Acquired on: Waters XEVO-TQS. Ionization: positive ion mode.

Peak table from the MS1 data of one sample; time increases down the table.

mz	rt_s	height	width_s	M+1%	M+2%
306.147	9	5.0e6	18	-	-
354.291	15	5.8e6	14	-	-
340.806	19	4.9e6	12	-	-
250.817	19	4.6e6	18	-	-
444.965	21	5.2e6	36	-	-
171.283	23	5.2e6	24	-	-
113.992	31	5.6e6	18	-	-
148.720	31	5.0e6	32	-	-
325.871	31	4.6e6	18	-	-
250.880	35	4.8e6	22	-	-
282.831	37	5.5e6	14	-	-
170.905	37	5.0e6	22	-	-
282.957	39	6.2e6	26	-	-
429.339	41	5.6e6	34	-	-
341.058	41	5.5e6	20	-	-
341.184	41	5.3e6	16	-	-
370.611	43	7.3e6	46	-	-
251.195	43	7.1e6	28	-	-
283.083	45	5.1e6	16	-	-
251.069	47	5.9e6	42	-	-
354.291	49	8.3e6	12	-	-
251.006	49	5.4e6	42	-	-
414.909	51	2.3e7	8	-	-
415.035	51	2.3e7	8	-	-
414.846	51	2.3e7	8	-	-
414.972	51	2.2e7	8	-	-
415.161	51	2.2e7	10	-	-
414.783	51	2.2e7	8	-	-
415.224	51	2.1e7	12	-	-
250.817	51	4.9e6	12	-	-
400.542	53	6.8e6	14	-	-
282.894	53	5.5e6	28	-	-
228.130	55	6.8e6	94	-	-
283.146	55	5.7e6	34	-	-
194.980	55	5.5e6	18	-	-
387.751	55	5.4e6	16	-	-
268.526	57	6.4e6	24	-	-
279.932	59	1.0e7	24	-	-
489.450	59	8.7e6	24	-	-
489.512	61	8.1e6	24	-	-
305.769	61	6.4e6	56	-	-
306.273	61	5.7e6	20	-	-
114.055	61	5.1e6	16	-	-
305.895	63	5.0e6	20	-	-
414.342	65	5.3e6	18	-	-
340.743	65	5.2e6	14	-	-
251.258	67	4.8e6	12	-	-
370.611	69	6.2e6	26	-	-
227.941	69	5.5e6	30	-	-
268.274	73	8.3e6	70	-	-
148.783	73	6.1e6	18	-	-
355.740	75	6.0e6	20	-	-
306.084	75	5.7e6	22	-	-
306.021	75	5.0e6	18	-	-
162.649	75	4.8e6	16	-	-
356.244	77	7.0e6	30	-	-
399.975	77	5.4e6	24	-	-
306.210	77	5.2e6	28	-	-
340.995	77	5.1e6	20	-	-
278.735	81	2.3e7	140	-	-
278.609	81	2.2e7	124	-	-
279.554	81	7.3e6	68	-	-
280.058	81	6.4e6	62	-	-
355.803	81	6.3e6	56	-	-
428.393	81	5.7e6	28	-	-
281.381	81	4.8e6	10	-	-
279.365	83	1.9e7	128	-	-
280.373	83	6.1e6	16	-	-
283.146	83	5.8e6	28	-	-
91.175	83	4.8e6	12	-	-
341.184	85	6.1e6	10	-	-
280.184	87	6.8e6	60	-	-
279.806	87	6.5e6	40	-	-
371.431	87	5.3e6	28	-	-
362.798	89	6.0e6	24	-	-
399.723	89	5.4e6	46	-	-
268.526	91	6.6e6	18	-	-
428.456	91	5.5e6	26	-	-
283.020	91	5.2e6	18	-	-
354.291	91	5.2e6	18	-	-
278.546	93	1.8e7	136	-	-
279.491	93	9.1e6	106	-	-
443.768	93	7.1e6	32	-	-
399.849	93	6.6e6	32	-	-
162.775	93	6.4e6	46	-	-
162.964	95	6.3e6	22	-	-
400.227	95	6.1e6	66	-	-
400.416	97	7.1e6	42	-	-
489.008	97	5.9e6	8	-	-
400.164	99	6.5e6	42	-	-
113.992	99	5.9e6	58	-	-
340.932	99	5.6e6	14	-	-
400.479	101	7.0e6	24	-	-
444.587	101	6.7e6	62	-	-
325.871	101	6.3e6	62	-	-
387.814	101	6.2e6	16	-	-
400.038	101	5.8e6	42	-	-
279.743	105	6.6e6	38	-	-
114.118	105	6.5e6	48	-	-
174.119	107	1.6e7	8	-	-
173.993	107	1.5e7	10	-	-
174.245	107	1.4e7	10	-	-
173.930	107	1.4e7	8	-	-
462.419	107	9.9e6	44	-	-
149.035	107	7.6e6	80	-	-
280.310	107	5.8e6	14	-	-
399.912	107	5.7e6	52	-	-
371.431	107	5.4e6	18	-	-
283.083	109	7.1e6	28	-	-
485.606	109	6.3e6	16	-	-
441.121	109	6.1e6	22	-	-
341.184	109	5.9e6	22	-	-
341.121	109	5.7e6	22	-	-
279.995	111	7.3e6	68	-	-
163.027	111	7.3e6	32	-	-
148.720	111	5.3e6	14	-	-
415.287	113	6.2e6	46	-	-
441.311	115	6.1e6	18	-	-
383.214	115	5.7e6	16	-	-
227.815	119	5.9e6	16	-	-
340.806	119	5.8e6	26	-	-
306.210	119	5.6e6	28	-	-
228.067	121	7.2e6	22	-	-
489.450	121	6.3e6	16	-	-
279.869	121	6.0e6	56	-	-
306.273	121	5.8e6	16	-	-
368.469	123	7.0e6	66	-	-
428.771	123	6.4e6	18	-	-
355.551	125	7.1e6	26	-	-
283.272	125	6.6e6	26	-	-
368.532	125	5.3e6	30	-	-
354.354	127	6.6e6	34	-	-
224.034	127	6.5e6	16	-	-
227.941	127	6.0e6	28	-	-
340.869	127	5.6e6	20	-	-
280.436	129	7.9e6	30	-	-
114.244	129	7.1e6	44	-	-
228.193	129	6.5e6	14	-	-
228.256	129	6.4e6	74	-	-
306.147	129	5.5e6	12	-	-
114.118	131	6.4e6	16	-	-
282.957	131	5.9e6	12	-	-
429.276	133	7.5e6	50	-	-
428.456	133	6.8e6	76	-	-
303.564	133	6.6e6	18	-	-
184.959	135	1.8e7	8	-	-
149.224	135	7.2e6	98	-	-
414.342	135	7.0e6	52	-	-
414.468	135	6.5e6	70	-	-
171.220	137	1.8e7	8	-	-
171.094	137	1.5e7	8	-	-
171.031	137	1.5e7	10	-	-
171.283	137	1.5e7	8	-	-
170.842	137	1.4e7	8	-	-
279.617	137	6.1e6	22	-	-
224.034	141	6.5e6	14	-	-
149.098	143	7.0e6	104	-	-
114.181	143	6.3e6	14	-	-
306.210	145	6.9e6	22	-	-
306.336	145	6.7e6	26	-	-
195.106	145	6.2e6	28	-	-
444.461	147	8.0e6	140	-	-
443.705	147	7.7e6	50	-	-
224.097	147	7.2e6	28	-	-
227.059	149	1.6e7	8	-	-
227.122	149	1.4e7	12	-	-
227.185	149	1.4e7	12	-	-
226.870	149	1.3e7	12	-	-
226.996	149	1.2e7	8	-	-
226.933	149	1.2e7	12	-	-
227.248	149	1.1e7	12	-	-
444.398	149	9.5e6	130	-	-
444.272	149	8.9e6	146	-	-
443.894	149	8.8e6	134	-	-
444.524	149	8.0e6	122	-	-
228.130	149	8.0e6	52	-	-
228.193	149	7.2e6	14	-	-
355.614	149	6.6e6	24	-	-
223.781	149	6.2e6	34	-	-
226.807	151	1.3e7	12	-	-
226.743	151	1.0e7	12	-	-
444.083	151	9.6e6	142	71	-
114.055	151	7.6e6	88	-	-
121.177	151	6.8e6	12	-	-
444.020	153	8.5e6	124	-	-
268.589	153	7.7e6	32	-	-
223.971	153	6.4e6	20	-	-
267.706	155	7.4e6	38	-	-
370.864	155	7.3e6	30	-	-
414.720	155	7.0e6	34	-	-
228.256	155	6.8e6	12	-	-
228.319	155	6.8e6	18	-	-
399.534	157	7.4e6	16	-	-
91.301	157	7.3e6	20	-	-
228.004	157	6.9e6	20	-	-
415.035	157	6.8e6	34	-	-
120.925	157	6.5e6	36	-	-
120.988	157	6.5e6	16	-	-
227.941	157	6.2e6	12	-	-
279.554	157	6.1e6	12	-	-
